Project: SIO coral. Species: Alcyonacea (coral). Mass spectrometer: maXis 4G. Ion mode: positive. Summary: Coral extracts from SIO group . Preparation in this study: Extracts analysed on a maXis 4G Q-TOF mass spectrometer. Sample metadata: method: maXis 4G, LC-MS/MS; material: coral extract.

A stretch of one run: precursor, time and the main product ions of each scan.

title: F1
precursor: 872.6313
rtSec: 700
m_z: [157.1148, 262.1419, 316.2066, 376.2090, 377.2416, 378.2999, 489.2943, 490.2950, 533.2397, 592.2620, 593.2763, 616.3896, 617.3948, 618.3953, 634.4065, 723.4450, 872.6290]
y: [40, 212, 48, 291, 86, 45, 144, 115, 44, 123, 199, 999, 570, 145, 59, 46, 466]

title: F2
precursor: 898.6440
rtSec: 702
m_z: [201.1411, 252.1247, 262.1384, 263.1471, 329.1260, 376.2060, 377.2068, 459.2143, 487.2363, 489.2888, 492.2202, 492.2577, 503.2418, 515.2302, 521.2554, 537.2438, 538.2540, 539.2577, 555.2913, 565.2414, 575.2601, 581.2683, 593.2721, 606.2770, 607.2462, 616.3894, 617.3414, 617.3932, 618.3995, 624.2618, 625.2703, 627.2032, 635.2751, 661.3108, 816.5820, 898.6457]
y: [56, 74, 101, 66, 76, 124, 72, 66, 81, 175, 83, 91, 175, 83, 184, 173, 310, 66, 68, 435, 76, 95, 80, 54, 83, 999, 93, 204, 145, 70, 229, 72, 62, 54, 62, 361]

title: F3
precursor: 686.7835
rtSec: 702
m_z: [145.0832, 158.9649, 203.1277, 229.1421, 234.1768, 261.1684, 283.2570, 351.2196, 399.2392, 412.1920, 415.2189, 416.2381, 451.7728, 457.2624, 626.3907, 671.4493, 683.5670, 684.4851, 684.7799, 685.1359, 685.2699, 686.7803]
y: [456, 272, 191, 176, 404, 176, 206, 323, 184, 308, 264, 279, 323, 308, 264, 235, 228, 573, 250, 184, 338, 999]

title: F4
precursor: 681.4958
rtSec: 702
m_z: [101.0574, 175.1305, 186.1661, 233.1737, 234.1757, 261.2264, 270.7009, 356.2065, 371.2439, 376.3067, 417.2324, 438.7840, 439.2011, 440.2179, 495.2658, 496.2719, 497.2691, 515.2736, 551.3266, 552.3285, 553.3171, 607.3857, 608.3893, 609.3896, 610.3842, 663.3200, 663.4512, 664.4564, 665.4504, 677.3881, 677.5569, 678.3676, 678.4022, 679.3257, 679.3890, 679.4437]
y: [108, 110, 110, 106, 93, 86, 88, 91, 115, 86, 96, 88, 199, 91, 810, 295, 88, 86, 999, 533, 93, 788, 329, 135, 101, 86, 977, 675, 265, 79, 101, 79, 103, 106, 106, 123]

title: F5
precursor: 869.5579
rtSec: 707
m_z: [207.1223, 210.1460, 237.0742, 262.1441, 516.3575, 533.2534, 534.2626, 591.2603, 592.2601, 593.2645, 594.2734, 616.3934, 616.6057, 869.5555]
y: [58, 58, 41, 52, 46, 58, 41, 999, 449, 163, 45, 113, 42, 682]

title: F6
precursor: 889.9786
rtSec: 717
m_z: [175.2148, 477.4257, 490.5421, 503.4759, 515.4953, 531.4966, 538.4584, 538.5118, 548.5046, 549.5046, 551.4930, 552.5005, 553.5051, 559.4983, 567.5285, 575.5450, 591.5433, 593.5738, 608.5057, 608.5551, 609.5664, 610.4831, 610.5367, 611.4323, 611.5446, 611.6548, 612.5493, 613.5436, 614.5615, 775.9120, 776.9070, 888.0029, 888.1019, 889.9755]
y: [75, 137, 46, 72, 53, 105, 51, 63, 69, 55, 648, 250, 134, 41, 60, 55, 207, 43, 43, 45, 178, 82, 428, 72, 999, 45, 423, 159, 60, 48, 50, 58, 225, 809]

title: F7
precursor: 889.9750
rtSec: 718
m_z: [539.4736, 551.4956, 552.4977, 552.7103, 553.4989, 559.4854, 591.5451, 593.5742, 609.5574, 610.5350, 611.4098, 611.5426, 612.5506, 613.5551, 691.7623, 887.9903, 888.0901, 889.9758]
y: [42, 579, 244, 45, 94, 49, 82, 43, 60, 352, 43, 999, 318, 116, 44, 56, 99, 499]

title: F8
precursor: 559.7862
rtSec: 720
m_z: [94.1097, 105.1194, 238.3656, 239.3677, 280.3962, 401.5008, 559.7846]
y: [73, 75, 51, 61, 148, 79, 999]

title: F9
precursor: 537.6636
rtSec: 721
m_z: [254.3064, 282.3473, 283.3488, 299.3749, 447.3278, 535.4042, 537.6638]
y: [63, 999, 200, 111, 57, 68, 346]

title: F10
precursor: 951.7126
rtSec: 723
m_z: [131.0757, 269.1934, 322.7916, 531.3807, 533.3773, 539.2605, 546.3898, 562.3871, 592.4045, 593.3081, 593.4189, 598.2972, 611.0590, 611.3124, 612.1249, 612.3245, 613.3105, 614.3118, 645.3895, 670.3378, 671.3475, 672.3447, 673.3456, 674.2825, 674.3511, 675.3641, 676.3486, 870.7814, 871.7919, 947.8395, 949.7117, 951.7133]
y: [74, 83, 68, 57, 118, 85, 50, 65, 155, 65, 76, 61, 66, 512, 46, 155, 351, 231, 59, 438, 933, 700, 999, 100, 456, 57, 78, 76, 44, 81, 469, 648]

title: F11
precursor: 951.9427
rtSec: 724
m_z: [417.9587, 460.4384, 519.4856, 539.3909, 560.5060, 584.3999, 585.4261, 586.4152, 590.5408, 592.5545, 611.4600, 612.3837, 612.4708, 613.4619, 614.4581, 615.4695, 654.4750, 655.4557, 658.4940, 670.5024, 671.5110, 671.9650, 672.4012, 672.5106, 672.9230, 673.3796, 673.5106, 674.5130, 675.5143, 813.9304, 870.9961, 871.9851, 948.1184, 949.9425, 951.9400]
y: [63, 72, 65, 93, 54, 47, 65, 100, 48, 131, 565, 84, 205, 407, 154, 84, 63, 79, 47, 692, 985, 50, 66, 635, 70, 59, 999, 427, 172, 68, 169, 117, 56, 602, 547]

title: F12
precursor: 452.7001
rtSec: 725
m_z: [200.2959, 201.3038, 228.3400, 450.4320, 452.7007]
y: [126, 77, 81, 95, 999]

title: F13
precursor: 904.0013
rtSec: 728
m_z: [460.4485, 461.4531, 473.4642, 492.4877, 493.4926, 505.4669, 506.4695, 515.4917, 519.4910, 520.4341, 520.4969, 521.5026, 533.5117, 547.5321, 548.5414, 549.5417, 567.4901, 575.5405, 591.5410, 592.5526, 593.5609, 594.5587, 606.5775, 607.5811, 608.5861, 626.5301, 627.5368, 628.5429, 629.5428, 635.5929, 636.5989, 704.6934, 885.9826, 886.9927, 887.9922, 904.0014]
y: [305, 110, 76, 388, 118, 133, 125, 77, 291, 59, 735, 364, 63, 75, 148, 82, 120, 94, 80, 70, 64, 60, 359, 242, 77, 84, 241, 72, 75, 161, 64, 73, 163, 140, 110, 999]

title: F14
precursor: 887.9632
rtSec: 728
m_z: [459.4482, 461.4429, 473.4592, 474.4681, 514.4864, 515.4895, 516.4996, 531.4928, 532.4510, 532.5031, 533.5114, 549.5146, 551.4953, 559.4977, 560.5107, 561.4984, 573.5629, 574.5690, 575.5677, 576.5381, 591.5455, 592.5467, 601.5742, 602.5762, 609.5684, 610.5459, 611.5422, 612.5546, 633.6120, 633.8053, 634.6164, 635.6204, 887.9603]
y: [54, 48, 92, 42, 43, 43, 48, 220, 55, 55, 47, 47, 57, 100, 58, 50, 999, 470, 101, 44, 191, 49, 196, 92, 72, 45, 122, 63, 992, 45, 368, 115, 665]

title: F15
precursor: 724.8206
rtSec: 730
m_z: [175.2188, 203.2263, 303.3423, 340.3323, 341.3683, 374.3240, 380.3652, 381.3681, 382.3598, 410.4113, 417.4285, 420.4163, 421.4223, 422.4162, 423.4209, 424.3976, 438.4088, 438.4467, 456.4176, 467.5246, 538.6631, 646.7949, 647.7946, 648.7953, 660.8143, 670.7164, 670.8055, 671.8199, 672.8046, 673.8019, 688.8228, 690.8241, 691.8114, 706.8039, 707.8036, 724.8229]
y: [108, 108, 98, 129, 96, 112, 212, 131, 114, 85, 100, 772, 212, 248, 98, 108, 123, 110, 92, 92, 83, 346, 139, 98, 94, 110, 393, 298, 244, 87, 346, 181, 98, 100, 87, 999]

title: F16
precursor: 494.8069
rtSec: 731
m_z: [149.1978, 242.4016, 270.4369, 494.8070]
y: [56, 104, 72, 999]

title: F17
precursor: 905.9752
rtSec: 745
m_z: [459.4408, 460.4368, 487.4532, 488.4817, 493.4132, 515.4898, 516.4996, 519.4935, 531.5017, 533.5078, 559.5140, 567.4891, 568.5048, 569.4910, 570.4869, 575.5480, 576.5352, 577.5417, 580.5831, 581.4948, 591.5394, 607.5757, 626.5283, 627.5385, 628.5364, 629.5378, 630.5416, 661.6197, 662.6252, 667.6409, 825.9286, 885.9771, 901.9809, 902.9755, 904.0010, 905.9699]
y: [145, 91, 85, 91, 91, 100, 138, 193, 149, 145, 85, 400, 149, 89, 94, 147, 83, 100, 100, 102, 113, 93, 230, 999, 266, 270, 145, 157, 140, 89, 132, 174, 238, 176, 499, 538]
